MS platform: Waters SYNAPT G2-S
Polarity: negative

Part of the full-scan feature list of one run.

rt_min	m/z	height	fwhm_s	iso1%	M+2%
9.37	791.396	1.1e3	66	-	-
9.37	758.381	8.4e2	43	-	-
9.37	833.409	7.4e2	10	-	-
9.37	634.335	6.8e2	19	-	-
9.37	773.586	6.8e2	8	-	-
9.37	916.519	6.0e2	11	-	-
9.38	923.482	1.0e3	7	-	-
9.38	349.205	7.8e2	5	-	-
9.38	781.374	7.4e2	13	-	-
9.38	851.417	6.3e2	18	-	-
9.38	1011.489	6.1e2	12	-	-
9.40	901.504	1.2e3	27	-	-
9.40	717.371	1.1e3	33	-	-
9.40	664.195	1.0e3	4	-	-
9.40	864.421	1.0e3	21	-	-
9.40	662.329	9.6e2	27	-	-
9.40	518.361	9.6e2	35	-	-
9.40	816.573	7.0e2	22	-	-
9.42	723.498	1.3e3	11	-	-
9.42	834.612	6.5e2	20	-	-
9.43	545.268	1.2e3	4	-	-
9.43	612.252	9.3e2	8	-	-
9.43	493.293	8.9e2	8	-	-
9.45	329.248	8.8e2	8	-	-
9.45	824.415	7.2e2	7	-	-
9.45	777.599	6.5e2	8	-	-
9.47	283.264	1.3e3	165	-	-
9.47	867.512	1.0e3	12	-	-
9.47	1001.554	1.0e3	7	-	-
9.49	879.448	1.3e3	42	-	-
9.49	903.519	1.2e3	28	-	-
9.49	601.324	1.0e3	49	-	-
9.49	641.196	1.0e3	9	-	-
9.49	830.512	9.6e2	25	-	-
9.49	837.272	7.0e2	14	-	-
9.49	880.513	6.7e2	10	-	-
9.50	953.484	1.2e3	40	-	-
9.50	873.550	1.2e3	31	-	-
9.50	796.529	9.8e2	14	-	-
9.50	872.454	8.2e2	11	-	-
9.50	745.376	7.7e2	9	-	-
9.52	878.587	1.1e3	71	-	-
9.52	590.344	8.4e2	20	-	-
9.52	696.344	7.0e2	10	-	-
9.55	805.377	1.4e3	54	-	-
9.55	1026.467	1.2e3	88	-	-
9.55	926.494	1.1e3	19	-	-
9.55	727.374	1.1e3	7	-	-
9.55	581.309	1.1e3	72	-	-
9.55	935.469	9.6e2	11	-	-
9.55	614.334	9.1e2	16	-	-
9.55	305.248	8.8e2	24	-	-
9.55	738.356	6.7e2	6	-	-
9.57	851.561	1.4e3	77	-	-
9.57	872.531	1.4e3	16	-	-
9.57	796.515	1.2e3	30	-	-
9.57	729.379	1.1e3	40	-	-
9.57	762.508	9.2e2	20	-	-
9.57	895.515	8.1e2	14	-	-
9.57	178.067	5.6e2	8	-	-
9.58	995.495	1.2e3	66	-	-
9.58	784.395	8.1e2	6	-	-
9.60	937.489	1.1e3	45	64	-
9.60	773.584	8.3e2	22	-	-
9.60	836.426	6.9e2	14	-	-
9.60	806.376	5.9e2	5	-	-
9.60	941.485	5.7e2	9	-	-
9.62	955.541	1.3e3	49	-	-
9.62	712.372	1.3e3	55	-	-
9.62	673.355	1.3e3	8	-	-
9.62	935.481	1.2e3	9	-	-
9.62	701.528	6.3e2	10	-	-
9.63	552.306	8.4e2	7	-	-
9.63	690.506	8.0e2	139	-	-
9.65	812.426	1.1e3	27	-	-
9.65	848.470	7.5e2	15	-	-
9.67	927.537	1.3e3	37	-	-
9.67	776.394	1.1e3	12	-	-
9.67	942.523	9.7e2	23	-	-
9.67	904.542	9.3e2	12	-	-
9.67	824.418	8.5e2	17	-	-
9.67	920.482	7.1e2	9	-	-
9.67	578.345	6.3e2	16	-	-
9.69	1015.519	1.2e3	55	-	-
9.69	876.566	9.0e2	28	-	-
9.69	610.334	7.6e2	11	-	-
9.69	828.497	6.1e2	13	-	-
9.70	977.483	1.0e3	42	-	-
9.70	864.422	6.7e2	7	-	-
9.70	849.473	6.7e2	12	-	-
9.70	834.612	5.6e2	10	-	-
9.73	848.530	1.4e3	109	-	-
9.73	944.488	1.2e3	78	-	-
9.73	941.520	1.1e3	47	-	-
9.73	788.578	1.1e3	131	-	-
9.73	935.473	1.1e3	17	59	-
9.73	399.187	1.1e3	133	-	-
9.73	821.522	8.8e2	21	-	-
9.73	789.379	8.5e2	21	-	-
9.73	464.278	8.5e2	6	-	-
9.73	912.513	7.7e2	10	-	-
9.73	331.264	7.5e2	8	-	-
9.73	745.500	7.3e2	21	-	-
9.73	114.934	6.9e2	8	-	-
9.75	797.529	9.5e2	22	-	-
9.75	682.356	8.0e2	20	-	-
9.77	724.516	1.3e3	9	-	-
9.77	832.529	1.2e3	21	-	-
9.77	738.386	1.1e3	47	-	-
9.77	680.376	9.7e2	31	-	-
9.77	903.545	9.1e2	12	-	-
9.77	680.339	8.5e2	31	-	-
9.77	782.512	8.0e2	25	-	-
9.77	741.409	7.6e2	16	-	-
9.77	696.370	6.1e2	19	-	-
9.77	761.577	6.1e2	7	-	-
9.78	850.493	1.4e3	20	-	-
9.78	822.449	1.2e3	13	-	-
9.78	780.563	1.2e3	67	-	-
9.78	835.423	1.1e3	77	-	-
9.78	867.511	9.7e2	18	-	-
9.78	928.537	7.9e2	24	-	-
9.78	830.512	7.6e2	8	-	-
9.78	762.529	6.6e2	7	-	-
9.78	678.397	6.5e2	12	-	-
9.80	933.497	1.3e3	14	-	-
9.80	899.493	1.2e3	20	-	-
9.80	918.536	1.2e3	14	-	-
9.80	919.482	1.2e3	34	-	-
9.80	1013.503	1.1e3	81	-	-
9.80	694.355	9.6e2	34	-	-
9.80	834.442	8.7e2	26	-	-
9.80	903.516	8.7e2	9	-	-
9.82	902.526	1.2e3	14	-	-
9.82	808.430	1.2e3	42	-	-
9.82	901.500	1.2e3	28	-	-
9.82	913.522	1.1e3	43	-	-
9.82	757.411	1.1e3	43	-	-
9.82	776.397	1.0e3	20	-	-
9.82	943.501	1.0e3	30	-	-
9.82	923.475	8.8e2	56	-	-
9.82	1021.517	8.3e2	32	-	-
9.82	765.415	7.9e2	7	-	-
9.82	481.308	6.5e2	8	-	-
9.82	805.482	5.6e2	8	-	-
9.83	751.402	1.4e3	37	-	-
9.83	727.393	1.2e3	22	-	-
9.83	775.400	9.3e2	30	-	-
9.83	796.539	7.0e2	5	-	-
9.83	536.385	6.2e2	5	-	-
9.85	580.221	9.0e2	13	-	-
9.85	935.510	8.5e2	23	84	-
9.85	525.302	6.6e2	13	-	-
9.87	821.445	1.1e3	30	-	-
9.87	409.235	1.0e3	24	-	-
9.87	819.429	1.0e3	41	-	-
9.87	862.506	9.0e2	64	-	-
9.87	906.463	8.1e2	24	-	-
9.87	474.284	5.5e2	8	-	-
9.89	874.553	1.2e3	100	-	-
9.89	638.330	8.1e2	34	-	-
9.89	863.492	6.8e2	8	-	-
9.91	439.273	1.4e3	6	-	-
9.91	602.216	1.2e3	37	-	-
9.91	788.536	1.1e3	12	-	-
9.91	887.453	7.5e2	24	-	-
9.91	778.511	7.2e2	17	-	-
9.91	875.527	6.6e2	9	-	-
9.91	885.488	6.2e2	8	-	-
9.93	851.482	1.1e3	21	83	-
9.93	536.372	1.1e3	15	-	-
9.93	928.521	8.9e2	8	-	-
9.93	952.504	8.5e2	28	-	-
9.93	996.497	7.6e2	16	-	-
9.93	912.518	7.2e2	8	-	-
9.93	666.352	7.1e2	15	-	-
9.95	664.381	1.0e3	12	-	-
9.95	777.411	9.4e2	19	-	-
9.95	894.495	9.3e2	62	-	-
9.95	822.527	7.4e2	19	-	-
9.97	907.524	1.4e3	60	-	-
9.97	763.402	1.1e3	70	-	-
9.97	867.462	1.1e3	8	-	-
9.97	638.366	9.6e2	7	-	-
9.97	736.526	9.1e2	15	-	-
9.97	828.495	9.1e2	9	-	-
9.97	590.345	7.7e2	10	-	-
9.97	652.347	7.3e2	11	-	-
9.98	823.444	1.3e3	10	-	-
9.98	809.409	1.1e3	20	-	-
9.98	894.539	1.1e3	66	-	-
9.98	833.444	1.1e3	51	-	-
9.98	752.402	8.9e2	34	-	-
9.98	762.535	8.0e2	13	-	-
9.98	819.496	8.0e2	7	-	-
9.98	552.308	6.8e2	7	-	-
9.98	925.530	5.5e2	4	-	-
10.00	720.371	1.2e3	30	-	-
10.00	900.495	1.2e3	48	-	-
10.00	764.402	9.6e2	33	-	-
10.00	722.387	8.6e2	43	-	-
10.00	898.504	8.1e2	10	-	-
10.00	629.236	7.8e2	15	-	-
10.00	816.569	7.1e2	9	-	-
10.00	632.356	6.1e2	10	-	-
10.02	888.453	1.0e3	37	-	-
10.02	818.507	9.6e2	36	-	-
10.02	924.488	7.9e2	11	-	-
10.02	576.328	6.3e2	4	-	-
10.03	927.542	1.4e3	29	-	-
10.03	874.503	1.2e3	8	-	-
10.03	610.334	1.1e3	18	-	-
10.03	847.538	1.0e3	10	-	-
10.03	899.562	7.9e2	20	-	-
10.03	832.527	7.2e2	9	-	-
10.03	624.314	6.4e2	18	-	-
10.05	634.371	9.6e2	31	-	-
10.05	782.515	9.4e2	38	-	-
10.05	624.349	9.3e2	11	-	-
10.05	846.486	5.7e2	11	-	-
10.05	871.448	5.4e2	11	-	-
10.07	789.416	1.3e3	43	73	-
10.07	694.390	1.3e3	8	-	-
10.07	753.417	1.2e3	57	-	-
10.07	899.489	9.6e2	15	-	-
10.07	829.485	7.7e2	10	-	-
10.07	816.508	7.4e2	38	-	-
10.07	991.535	7.1e2	15	-	-
10.07	849.517	6.9e2	14	-	-
10.07	820.427	6.8e2	19	-	-
10.07	890.565	6.3e2	14	-	-
10.10	892.468	1.1e3	8	-	-
10.10	734.386	9.1e2	24	-	-
10.10	874.545	7.5e2	12	-	-
10.11	902.517	1.2e3	22	-	-
10.11	765.416	1.0e3	34	-	-
10.11	626.329	8.8e2	23	-	-
10.11	742.387	7.8e2	19	-	-
10.11	928.519	7.7e2	9	-	-
10.11	868.477	7.3e2	11	-	-
10.13	852.465	8.0e2	18	-	-
10.13	928.546	7.0e2	8	-	-
10.13	803.625	6.2e2	26	-	-
10.15	983.475	1.2e3	12	-	-
10.15	895.497	9.4e2	17	-	-
10.15	614.269	7.5e2	8	-	-
10.15	596.295	7.2e2	6	-	-
10.15	688.379	6.6e2	7	-	-
10.15	978.486	5.9e2	10	-	-
10.17	623.338	1.3e3	32	-	-
10.17	828.483	1.1e3	36	-	-
10.17	873.510	8.6e2	37	-	-
10.17	678.397	7.9e2	31	-	-
10.17	971.511	6.4e2	4	-	-
10.17	708.243	5.7e2	11	-	-
10.18	935.511	1.3e3	24	-	-
10.18	821.524	1.2e3	16	-	-
10.18	904.492	1.1e3	41	-	-
10.18	904.552	9.8e2	67	-	-
10.18	680.373	8.9e2	11	-	-
10.18	733.548	8.2e2	18	-	-
10.18	906.457	5.8e2	10	-	-
10.20	900.520	1.3e3	29	-	-
10.20	905.506	1.3e3	31	81	-
10.20	718.356	1.2e3	52	-	-
10.20	903.496	9.3e2	12	-	-
10.20	880.601	8.4e2	35	-	-
10.20	826.461	7.3e2	18	-	-
10.22	578.345	1.1e3	9	-	-
10.22	840.451	1.1e3	26	-	-
10.22	989.518	7.4e2	8	-	-
10.22	984.477	7.4e2	8	-	-
10.22	908.519	7.1e2	7	-	-
10.22	674.366	6.1e2	7	-	-
10.23	910.498	1.2e3	65	-	-
10.23	816.441	1.1e3	37	-	-
10.23	896.487	9.2e2	49	-	-
10.23	624.203	8.0e2	15	-	-
10.23	758.385	7.3e2	45	-	-
10.23	743.399	6.4e2	8	-	-
10.25	720.404	9.8e2	9	-	-
10.25	594.284	8.4e2	9	-	-
10.25	772.402	8.1e2	61	-	-
10.25	702.395	6.9e2	15	-	-
10.25	618.342	5.2e2	6	-	-
10.28	863.433	1.4e3	19	-	-
10.28	904.513	1.3e3	14	-	-
10.28	892.462	9.7e2	11	-	-
10.28	590.345	9.6e2	13	-	-
10.28	694.392	9.4e2	6	-	-
10.28	733.375	8.5e2	40	-	-
10.30	624.350	1.2e3	6	-	-
10.30	636.350	9.7e2	53	-	-
10.30	869.549	9.2e2	36	-	-
10.30	839.443	8.7e2	8	-	-
10.30	829.484	8.5e2	28	-	-
10.31	676.345	1.2e3	30	-	-
10.31	899.531	1.2e3	13	-	-
10.31	861.499	1.0e3	23	-	-
10.31	788.541	9.2e2	21	-	-
10.31	764.400	9.2e2	9	-	-
10.31	817.448	8.2e2	35	-	-
10.33	662.329	1.4e3	21	-	-
10.33	749.389	1.1e3	14	-	-
10.33	825.451	9.4e2	27	-	-
10.33	902.505	9.1e2	23	-	-
10.33	806.489	8.3e2	40	-	-
10.33	844.530	7.9e2	15	-	-
10.33	722.420	7.7e2	4	-	-
10.33	853.489	7.5e2	13	-	-
10.33	900.565	7.3e2	14	-	-
10.33	936.551	6.6e2	6	-	-
10.35	916.520	1.3e3	81	-	-
10.35	797.533	1.3e3	38	-	-
10.35	816.505	1.1e3	34	-	-
10.35	876.527	1.1e3	35	-	-
10.35	955.543	1.1e3	26	-	-
10.35	826.471	1.0e3	10	-	-
10.35	859.480	8.4e2	12	-	-
10.35	872.490	8.4e2	20	-	-
10.35	581.363	8.3e2	15	-	-
10.35	799.431	8.1e2	10	-	-
10.35	868.505	7.7e2	6	-	-
10.35	616.361	7.2e2	13	-	-
10.35	973.525	6.8e2	42	-	-
10.35	669.358	6.7e2	10	-	-
10.37	552.329	1.2e3	30	-	-
10.37	895.516	1.2e3	40	73	-
10.37	746.387	1.1e3	38	-	-
10.37	632.355	9.6e2	14	-	-
10.37	889.469	7.5e2	11	-	-
10.37	778.510	7.2e2	17	-	-
10.37	878.546	6.9e2	9	-	-
10.37	734.381	5.8e2	11	-	-
10.37	1026.465	5.4e2	7	-	-
10.38	903.485	1.1e3	31	-	-
10.38	929.501	9.4e2	31	-	-
10.38	890.569	7.4e2	12	-	-
10.38	677.349	6.9e2	22	-	-
10.38	421.272	6.6e2	15	-	-
10.38	723.484	5.8e2	8	-	-
10.38	185.074	5.6e2	11	-	-
10.40	830.508	1.3e3	10	-	-
10.40	919.549	1.2e3	60	-	-
10.40	800.458	1.2e3	10	-	-
10.40	889.507	9.9e2	27	-	-
10.40	845.439	9.0e2	6	-	-
10.40	875.522	8.6e2	11	-	-
10.40	707.394	7.9e2	18	-	-
10.40	652.383	7.7e2	58	-	-
10.40	618.377	5.5e2	12	-	-
10.42	918.538	1.2e3	61	-	-
10.42	812.519	8.9e2	18	-	-
10.43	820.505	1.3e3	9	-	-
10.43	489.277	1.3e3	7	-	-
10.43	690.361	1.1e3	59	-	-
10.43	753.423	9.2e2	12	-	-
10.43	908.527	8.7e2	24	-	-
10.43	861.446	8.6e2	13	-	-
10.43	564.330	7.4e2	19	-	-
10.43	846.482	7.0e2	6	-	-
10.43	535.305	6.1e2	10	-	-
10.43	624.203	5.9e2	8	-	-
10.43	534.318	5.5e2	6	-	-
10.46	840.444	1.1e3	28	-	-
10.46	967.436	1.1e3	21	-	-
10.46	890.506	8.2e2	31	-	-
10.46	601.205	6.4e2	6	-	-
10.48	843.466	1.1e3	75	-	-
10.48	526.297	1.0e3	13	-	-
10.48	836.452	8.3e2	28	-	-
10.48	905.523	7.5e2	7	-	-
10.48	762.417	6.7e2	23	-	-
10.48	896.505	5.9e2	12	-	-
10.48	875.557	4.7e2	9	-	-
10.50	875.462	1.2e3	17	-	-
10.50	958.444	9.8e2	46	-	-
10.50	718.391	9.3e2	83	-	-
10.50	720.407	9.1e2	18	-	-
10.50	815.495	8.7e2	19	-	-
10.50	904.532	8.5e2	8	-	-
10.50	815.433	7.4e2	18	-	-
10.50	814.588	7.0e2	10	-	-
10.50	955.426	6.0e2	30	-	-
10.50	588.330	5.6e2	10	-	-
10.51	805.485	1.3e3	72	-	-
10.51	930.498	1.3e3	63	-	-
10.51	888.445	1.2e3	59	-	-
10.51	951.505	9.8e2	6	-	-
10.51	646.371	7.7e2	4	-	-
10.51	794.538	6.7e2	16	-	-
10.51	821.446	6.1e2	7	-	-
10.51	826.454	5.8e2	6	-	-
10.51	602.345	5.7e2	7	-	-
10.51	874.520	5.5e2	6	-	-
10.53	960.459	1.2e3	24	-	-
10.53	911.455	1.2e3	54	-	-
10.53	865.450	1.1e3	17	-	-
10.53	648.350	1.0e3	73	-	-
10.53	899.488	8.1e2	17	-	-
